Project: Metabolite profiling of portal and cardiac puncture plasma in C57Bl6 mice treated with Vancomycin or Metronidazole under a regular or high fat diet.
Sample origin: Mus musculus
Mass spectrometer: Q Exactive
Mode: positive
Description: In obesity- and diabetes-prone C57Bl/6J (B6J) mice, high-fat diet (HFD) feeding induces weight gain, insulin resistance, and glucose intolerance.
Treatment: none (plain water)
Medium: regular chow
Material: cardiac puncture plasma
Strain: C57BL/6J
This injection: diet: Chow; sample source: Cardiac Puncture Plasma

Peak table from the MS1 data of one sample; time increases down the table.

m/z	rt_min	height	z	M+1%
496.204	5.71	6.5e5	-	-
340.355	5.72	1.7e6	1	22
167.073	5.72	2.5e5	1	11
374.339	5.73	4.1e5	1	31
122.096	5.73	3.6e5	-	-
468.438	5.74	5.4e5	1	31
361.271	5.74	2.7e5	1	31
130.158	5.75	1.5e6	-	-
242.282	5.75	5.2e5	1	17
254.158	5.75	3.1e5	-	-
661.455	5.75	2.1e5	-	-
80.024	5.75	1.0e6	-	-
262.178	5.75	3.6e5	1	20
157.060	5.75	7.6e5	-	-
74.096	5.76	2.6e6	-	-
500.352	5.76	2.6e5	3	65
256.298	5.76	2.3e5	-	-
130.158	5.77	1.9e6	-	-
417.072	5.77	3.9e5	1	20
214.084	5.78	2.2e5	-	-
365.241	5.79	3.1e5	1	25
312.324	5.79	3.9e5	1	20
534.375	5.79	2.3e5	-	-
553.722	5.79	2.0e5	-	-
440.407	5.80	9.8e5	1	31
346.308	5.80	1.8e6	1	24
173.091	5.80	1.7e6	-	-
112.050	5.80	4.9e5	1	3
258.106	5.80	4.6e5	1	12
286.308	5.80	2.4e5	1	22
497.206	5.80	2.2e5	1	17
139.049	5.81	2.7e5	-	-
615.174	5.81	2.4e5	1	45
130.158	5.81	2.9e6	-	-
155.081	5.81	3.9e5	1	8
517.194	5.81	3.8e5	1	15
74.096	5.82	2.7e6	-	-
228.267	5.82	1.9e6	1	16
342.370	5.82	9.3e5	1	23
163.132	5.83	6.5e5	-	-
259.200	5.83	2.1e5	-	-
516.191	5.83	1.4e6	-	-
340.391	5.83	1.4e6	1	22
166.071	5.83	1.3e6	-	-
593.438	5.83	3.2e5	2	64
74.096	5.84	2.9e6	-	-
388.251	5.84	2.2e6	1	18
136.042	5.84	3.4e5	-	-
126.054	5.84	2.0e5	-	-
372.240	5.84	2.7e5	1	19
166.071	5.85	2.5e6	-	-
358.225	5.85	2.2e5	1	23
139.049	5.87	2.5e6	1	6
188.053	5.87	2.7e5	-	-
515.027	5.87	1.9e5	-	-
258.277	5.87	7.7e5	-	-
245.184	5.87	6.6e5	1	17
272.256	5.87	3.9e5	1	15
472.272	5.88	8.4e5	1	24
300.287	5.88	3.7e5	1	23
203.051	5.88	2.9e5	-	-
173.077	5.88	2.4e5	-	-
312.360	5.88	1.4e6	1	23
337.209	5.88	4.6e5	1	19
242.282	5.88	3.3e5	1	14
200.236	5.89	1.5e6	1	13
186.221	5.89	5.6e5	1	14
244.077	5.89	4.9e5	-	-
328.318	5.89	2.3e5	1	24
87.055	5.90	2.3e5	-	-
214.084	5.90	2.0e5	-	-
318.277	5.91	3.7e5	1	27
169.075	5.91	3.1e5	1	11
302.303	5.91	2.4e5	-	-
430.386	5.92	3.9e5	1	31
348.323	5.92	6.5e5	1	26
226.142	5.93	2.1e6	1	13
132.076	5.93	4.3e5	-	-
114.066	5.93	2.5e5	-	-
428.186	5.93	2.4e5	1	19
560.323	5.93	2.2e5	-	-
147.075	5.93	2.1e5	-	-
246.093	5.93	2.0e5	-	-
323.194	5.94	1.4e6	1	17
224.111	5.94	2.5e5	-	-
261.142	5.94	2.2e5	-	-
230.246	5.94	1.5e6	1	15
284.329	5.94	1.2e6	1	21
216.031	5.94	1.0e6	1	10
792.546	5.94	2.3e5	1	47
642.302	5.94	1.9e5	1	33
615.450	5.95	2.5e5	-	-
311.051	5.95	4.9e5	1	14
331.037	5.96	3.7e5	1	13
369.136	5.97	6.6e5	1	16
402.355	5.97	3.2e5	1	26
79.018	5.97	2.7e5	-	-
459.200	5.97	2.7e5	-	-
231.169	5.97	1.3e6	1	13
101.070	5.97	3.4e5	-	-
278.246	5.98	4.4e5	1	21
172.205	5.98	2.3e5	1	17
314.303	5.99	2.9e5	1	24
339.204	6.00	5.7e5	1	23
218.047	6.00	1.3e6	1	9
509.157	6.00	1.1e6	-	-
150.054	6.00	2.7e5	-	-
156.032	6.01	3.2e5	-	-
282.046	6.01	2.9e5	-	-
510.161	6.01	2.2e5	-	-
320.292	6.02	1.9e5	1	27
630.165	6.02	3.9e5	1	31
81.017	6.03	1.4e6	-	-
182.189	6.03	2.9e5	-	-
584.287	6.04	3.4e5	1	36
465.811	6.04	1.0e6	1	13
510.355	6.04	2.2e5	3	78
353.220	6.05	1.5e6	1	26
198.184	6.05	5.4e5	-	-
186.221	6.05	4.6e5	1	11
469.807	6.05	3.4e5	-	-
139.020	6.05	5.8e5	-	-
463.812	6.05	3.8e5	-	-
195.148	6.05	2.9e5	-	-
193.099	6.05	2.4e5	-	-
167.014	6.05	2.3e5	-	-
773.154	6.05	2.3e6	1	33
409.063	6.05	1.8e6	1	19
96.769	6.05	7.2e5	-	-
202.215	6.05	5.7e5	-	-
425.037	6.05	5.4e5	-	-
391.071	6.05	4.9e5	-	-
103.053	6.05	4.0e5	-	-
355.120	6.05	3.4e5	-	-
132.076	6.06	5.4e5	-	-
118.085	6.06	3.3e5	-	-
579.212	6.06	3.1e5	-	-
306.240	6.07	2.0e5	-	-
231.115	6.07	7.7e5	1	16
637.462	6.08	3.1e5	2	59
302.212	6.08	2.4e6	1	18
171.148	6.08	5.2e5	-	-
118.086	6.08	2.9e5	-	-
285.186	6.08	2.1e5	-	-
276.168	6.09	3.5e5	-	-
328.318	6.09	2.7e5	-	-
686.463	6.09	2.5e5	1	39
135.101	6.09	2.5e5	-	-
420.175	6.09	2.5e5	-	-
140.070	6.09	3.7e5	-	-
319.220	6.09	2.1e5	-	-
228.267	6.09	1.0e6	1	17
250.078	6.10	1.6e6	1	11
202.052	6.11	6.6e5	-	-
432.277	6.11	1.9e6	1	22
300.197	6.12	1.9e6	1	16
430.227	6.12	7.8e5	1	18
628.323	6.12	1.0e6	1	37
228.096	6.13	1.6e6	1	9
274.089	6.13	6.0e5	1	19
87.055	6.13	2.4e5	-	-
477.167	6.14	3.5e5	1	24
173.077	6.14	2.8e5	-	-
102.127	6.14	7.4e5	-	-
173.106	6.14	6.9e5	-	-
199.062	6.14	2.6e5	-	-
521.254	6.15	2.4e5	1	28
201.112	6.15	2.3e5	-	-
206.080	6.15	3.0e5	1	13
136.075	6.15	2.3e5	-	-
516.298	6.15	1.4e6	1	24
146.979	6.15	1.1e6	-	-
245.088	6.15	3.3e5	-	-
144.981	6.16	1.9e6	-	-
579.212	6.16	2.6e5	1	32
86.059	6.17	9.9e5	1	4
101.070	6.17	4.9e5	-	-
124.086	6.17	4.8e5	1	6
292.225	6.17	2.8e5	-	-
171.185	6.17	2.0e5	-	-
114.091	6.17	2.0e5	-	-
124.075	6.17	3.6e5	-	-
221.044	6.17	2.7e5	-	-
132.047	6.17	2.3e5	-	-
195.115	6.17	2.1e5	-	-
264.078	6.18	1.9e6	-	-
104.061	6.18	5.6e5	-	-
280.073	6.18	4.0e5	1	10
277.087	6.18	8.6e5	1	9
274.181	6.18	8.2e5	-	-
86.059	6.19	1.1e6	-	-
300.287	6.19	1.1e6	1	19
132.047	6.19	3.1e5	-	-
217.103	6.19	1.9e5	-	-
232.062	6.19	1.6e6	-	-
255.078	6.19	6.8e5	-	-
126.021	6.19	2.5e6	-	-
343.121	6.19	2.1e6	-	-
245.068	6.20	1.0e6	-	-
365.103	6.20	7.7e5	-	-
